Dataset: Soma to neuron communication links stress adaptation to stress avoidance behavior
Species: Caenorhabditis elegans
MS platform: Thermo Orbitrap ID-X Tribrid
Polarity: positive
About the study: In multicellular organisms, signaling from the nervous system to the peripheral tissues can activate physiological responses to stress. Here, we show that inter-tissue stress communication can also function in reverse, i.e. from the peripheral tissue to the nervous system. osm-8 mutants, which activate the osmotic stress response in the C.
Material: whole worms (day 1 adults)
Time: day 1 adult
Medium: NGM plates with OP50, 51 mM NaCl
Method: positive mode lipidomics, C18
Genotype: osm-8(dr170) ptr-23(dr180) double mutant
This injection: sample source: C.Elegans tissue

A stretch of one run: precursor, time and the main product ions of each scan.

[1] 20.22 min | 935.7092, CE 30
strong (>30%): 935.708
medium (5-30%): 254.817 633.487 665.457 717.551 884.794
weak (<5%): 757.280 926.820

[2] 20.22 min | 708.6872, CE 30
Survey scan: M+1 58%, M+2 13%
strong (>30%): 88.112 101.926 102.128 495.265 551.328 639.228

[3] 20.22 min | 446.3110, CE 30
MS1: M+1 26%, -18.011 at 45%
strong (>30%): 88.112 102.128
medium (5-30%): 62.025 286.082

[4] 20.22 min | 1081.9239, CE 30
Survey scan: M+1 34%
strong (>30%): 118.682 149.271 654.613

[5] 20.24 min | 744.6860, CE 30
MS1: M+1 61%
strong (>30%): 95.085 97.101 278.691 305.247 320.369 336.724 437.101

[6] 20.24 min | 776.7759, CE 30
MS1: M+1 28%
strong (>30%): 88.112
medium (5-30%): 89.059 101.083 102.128 135.927 288.744 491.411 519.442 544.922 571.915

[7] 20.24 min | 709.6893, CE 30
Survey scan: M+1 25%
strong (>30%): 88.112 148.366 211.475

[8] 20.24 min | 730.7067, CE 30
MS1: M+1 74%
strong (>30%): 95.086 109.101 335.377 339.289 390.692

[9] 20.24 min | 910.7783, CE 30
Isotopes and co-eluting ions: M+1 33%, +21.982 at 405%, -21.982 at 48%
strong (>30%): 110.853 529.158 881.566

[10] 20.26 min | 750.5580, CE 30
strong (>30%): 88.112

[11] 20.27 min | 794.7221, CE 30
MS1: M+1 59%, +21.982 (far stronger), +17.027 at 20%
strong (>30%): 132.139 166.978 184.075 229.887 442.453 533.452 534.457 536.466 556.391 563.493

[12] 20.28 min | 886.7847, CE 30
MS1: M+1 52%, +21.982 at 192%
strong (>30%): 158.006 184.074 348.804 549.487 575.502 745.705

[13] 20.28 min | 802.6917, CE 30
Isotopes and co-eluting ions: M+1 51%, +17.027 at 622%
strong (>30%): 88.112 95.086 184.073 210.771 537.488 545.461 547.472 575.503

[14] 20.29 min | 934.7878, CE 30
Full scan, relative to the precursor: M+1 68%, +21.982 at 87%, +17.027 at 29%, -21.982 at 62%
strong (>30%): 100.325 117.674 126.176 147.589 178.307 241.957 617.558 671.139

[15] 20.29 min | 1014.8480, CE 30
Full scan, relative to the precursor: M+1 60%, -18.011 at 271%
strong (>30%): 177.129 218.062 226.021 422.938 435.972

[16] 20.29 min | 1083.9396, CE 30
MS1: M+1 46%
strong (>30%): 310.309 315.388 419.673 1013.224

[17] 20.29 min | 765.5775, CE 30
strong (>30%): 102.127
medium (5-30%): 103.131 507.441

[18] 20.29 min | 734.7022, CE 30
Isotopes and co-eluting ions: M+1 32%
strong (>30%): 88.112 106.079 122.949 291.150 429.416 438.380

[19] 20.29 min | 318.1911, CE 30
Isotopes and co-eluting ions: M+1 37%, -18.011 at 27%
strong (>30%): 52.511 56.101 82.686 88.112 95.955

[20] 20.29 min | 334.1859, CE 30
strong (>30%): 59.713 65.113 83.531 88.112 97.065 97.193 125.303 158.038 276.618

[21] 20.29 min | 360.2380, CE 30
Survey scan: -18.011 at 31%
strong (>30%): 88.112
medium (5-30%): 53.300 55.517 64.677 70.802 89.852 132.889

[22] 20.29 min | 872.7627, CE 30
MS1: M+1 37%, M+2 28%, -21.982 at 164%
strong (>30%): 235.087 383.280 401.202

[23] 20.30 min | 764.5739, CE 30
strong (>30%): 102.127

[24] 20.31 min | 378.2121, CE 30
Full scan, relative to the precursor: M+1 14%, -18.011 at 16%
strong (>30%): 63.131 68.353 74.096 88.112 134.289 306.144

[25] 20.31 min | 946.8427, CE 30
strong (>30%): 105.070 109.101 117.070 119.086 121.101 131.086 133.101 135.117 147.117 159.117 161.133 201.165 202.168 340.292 615.536 625.513 626.532 627.527

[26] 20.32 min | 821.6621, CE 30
strong (>30%): 821.668
medium (5-30%): 100.037 132.081 161.007 224.821 745.995

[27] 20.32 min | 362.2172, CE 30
strong (>30%): 88.112 102.128 106.868 239.857

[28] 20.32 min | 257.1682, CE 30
strong (>30%): 257.167
medium (5-30%): 92.961 175.090 207.817 225.256

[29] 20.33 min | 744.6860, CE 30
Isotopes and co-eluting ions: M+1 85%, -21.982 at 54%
strong (>30%): 97.100 287.240 305.247 326.971

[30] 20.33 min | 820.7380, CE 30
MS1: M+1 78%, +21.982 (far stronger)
strong (>30%): 89.914 184.073 338.812 444.025 589.513

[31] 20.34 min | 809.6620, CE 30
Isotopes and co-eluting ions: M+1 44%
strong (>30%): 88.112 90.074 109.101 164.209 184.074 411.455 488.327 542.425 556.441 809.661
medium (5-30%): 562.495

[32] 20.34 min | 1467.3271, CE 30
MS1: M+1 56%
strong (>30%): 225.997 226.040 638.989

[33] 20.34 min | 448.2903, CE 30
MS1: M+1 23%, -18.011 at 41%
strong (>30%): 88.112
medium (5-30%): 59.932 102.127 152.820

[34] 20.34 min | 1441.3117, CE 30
strong (>30%): 263.242 271.807 348.228 551.121 676.670 839.235

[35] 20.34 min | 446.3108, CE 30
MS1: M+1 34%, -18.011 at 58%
strong (>30%): 88.112 102.127
medium (5-30%): 70.010 346.408

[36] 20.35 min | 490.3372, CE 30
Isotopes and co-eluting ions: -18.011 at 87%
strong (>30%): 88.112 102.128
medium (5-30%): 220.763 352.388

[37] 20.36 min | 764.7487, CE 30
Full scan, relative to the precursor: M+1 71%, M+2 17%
strong (>30%): 88.112 102.127

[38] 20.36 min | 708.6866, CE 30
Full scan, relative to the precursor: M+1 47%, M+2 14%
strong (>30%): 88.112 104.893 190.982 368.912 428.764 551.327 607.387 690.708

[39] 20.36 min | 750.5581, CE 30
strong (>30%): 88.112

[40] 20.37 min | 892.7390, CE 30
strong (>30%): 95.086 97.102 109.102 119.085 121.101 184.074 573.490 575.506 577.521 589.515 617.551
medium (5-30%): 137.133 251.020 605.153

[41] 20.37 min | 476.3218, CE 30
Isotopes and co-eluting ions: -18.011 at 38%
strong (>30%): 88.112 102.128
medium (5-30%): 100.876 467.225

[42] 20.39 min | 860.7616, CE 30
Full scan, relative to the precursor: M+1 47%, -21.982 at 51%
strong (>30%): 92.941 234.232 723.554 827.082 853.682

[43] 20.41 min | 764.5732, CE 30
strong (>30%): 88.112
medium (5-30%): 102.128

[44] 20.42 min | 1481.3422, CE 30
strong (>30%): 161.979 181.826 197.054 209.899 235.940 239.859 317.021 469.914 498.042 513.670 529.850 585.428 687.700 715.403 758.237 794.558 1071.855 1274.960

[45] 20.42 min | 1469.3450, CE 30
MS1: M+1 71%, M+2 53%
strong (>30%): 155.139 489.500 521.953 804.210 1061.317

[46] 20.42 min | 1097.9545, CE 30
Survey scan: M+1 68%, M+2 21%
strong (>30%): 307.299 310.310 589.551
medium (5-30%): 121.101 135.118 149.133 163.897 172.872 265.253 560.574 658.558 1054.079 1084.672

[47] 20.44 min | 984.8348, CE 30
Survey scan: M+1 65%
strong (>30%): 310.310 577.555
medium (5-30%): 578.561 690.269

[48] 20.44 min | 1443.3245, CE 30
strong (>30%): 184.073 187.812 189.157 209.264 253.764 266.221 372.212 405.702 433.381 476.940 568.933 577.324 620.845 869.560 878.364 1066.494 1109.409 1158.827

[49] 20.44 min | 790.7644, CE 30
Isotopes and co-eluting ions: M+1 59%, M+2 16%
strong (>30%): 88.112

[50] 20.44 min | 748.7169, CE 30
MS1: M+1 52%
strong (>30%): 88.112 115.081 128.020 170.793 255.750 290.118 487.411

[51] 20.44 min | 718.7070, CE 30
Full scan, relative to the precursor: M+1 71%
strong (>30%): 79.635 88.112 118.895 606.800

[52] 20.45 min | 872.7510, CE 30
strong (>30%): 95.086 97.102 107.086 109.102 121.101 135.117 202.168 552.499 572.470 573.483 574.494 575.496 601.514 603.530
medium (5-30%): 96.089 110.104 162.136 605.452

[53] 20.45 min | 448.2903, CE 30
strong (>30%): 88.112
medium (5-30%): 65.038 102.128 243.202

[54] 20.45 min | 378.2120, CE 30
strong (>30%): 67.002 88.112 97.854 147.887

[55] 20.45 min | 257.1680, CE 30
strong (>30%): 257.167
medium (5-30%): 126.123 175.090

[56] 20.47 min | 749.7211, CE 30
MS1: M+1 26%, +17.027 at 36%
strong (>30%): 88.112
medium (5-30%): 102.128
weak (<5%): 173.786 259.084

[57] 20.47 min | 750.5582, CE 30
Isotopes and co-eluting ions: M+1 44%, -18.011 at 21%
strong (>30%): 88.112

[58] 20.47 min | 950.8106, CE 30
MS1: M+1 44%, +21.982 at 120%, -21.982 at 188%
strong (>30%): 317.684 525.920 570.407 604.045 850.108

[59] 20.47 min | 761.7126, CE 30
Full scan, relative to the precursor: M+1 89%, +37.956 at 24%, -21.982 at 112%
strong (>30%): 88.112
medium (5-30%): 225.161 303.219 334.968

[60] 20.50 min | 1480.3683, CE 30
strong (>30%): 176.798 511.296 528.797 734.665

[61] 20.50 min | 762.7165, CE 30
strong (>30%): 88.112
medium (5-30%): 95.074 176.880 600.833 645.228

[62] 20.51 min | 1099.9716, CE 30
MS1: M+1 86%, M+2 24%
strong (>30%): 310.311 591.570
medium (5-30%): 155.096 233.070 284.786 318.690 397.699 598.767 835.214 992.542

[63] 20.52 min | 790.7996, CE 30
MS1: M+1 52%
strong (>30%): 102.127
weak (<5%): 88.112

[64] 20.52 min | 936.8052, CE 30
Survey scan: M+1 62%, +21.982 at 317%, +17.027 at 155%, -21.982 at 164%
strong (>30%): 236.801 504.257

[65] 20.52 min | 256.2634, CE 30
strong (>30%): 256.262
medium (5-30%): 55.268 175.286 182.518

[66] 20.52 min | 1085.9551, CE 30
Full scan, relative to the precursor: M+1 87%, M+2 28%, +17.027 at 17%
strong (>30%): 132.351 158.744 160.064 194.329 406.589

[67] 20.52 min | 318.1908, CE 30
strong (>30%): 88.112 91.681 95.661 179.682 193.654 238.981

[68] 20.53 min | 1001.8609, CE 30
strong (>30%): 148.701 168.797

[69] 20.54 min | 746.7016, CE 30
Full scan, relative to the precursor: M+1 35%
strong (>30%): 89.059 133.086 259.286 300.937 448.859 571.605 706.819

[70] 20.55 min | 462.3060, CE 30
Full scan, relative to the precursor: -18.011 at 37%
strong (>30%): 88.112 102.127
medium (5-30%): 56.670 59.328 62.738 267.018 413.579 418.622

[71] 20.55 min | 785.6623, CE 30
strong (>30%): 785.670
medium (5-30%): 358.963 554.591

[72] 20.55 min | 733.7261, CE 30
strong (>30%): 174.280 222.836

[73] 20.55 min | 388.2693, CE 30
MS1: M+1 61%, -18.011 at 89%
strong (>30%): 88.112
medium (5-30%): 65.729 102.128 140.537 212.680 310.143

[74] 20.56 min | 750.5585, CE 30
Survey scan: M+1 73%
strong (>30%): 88.112
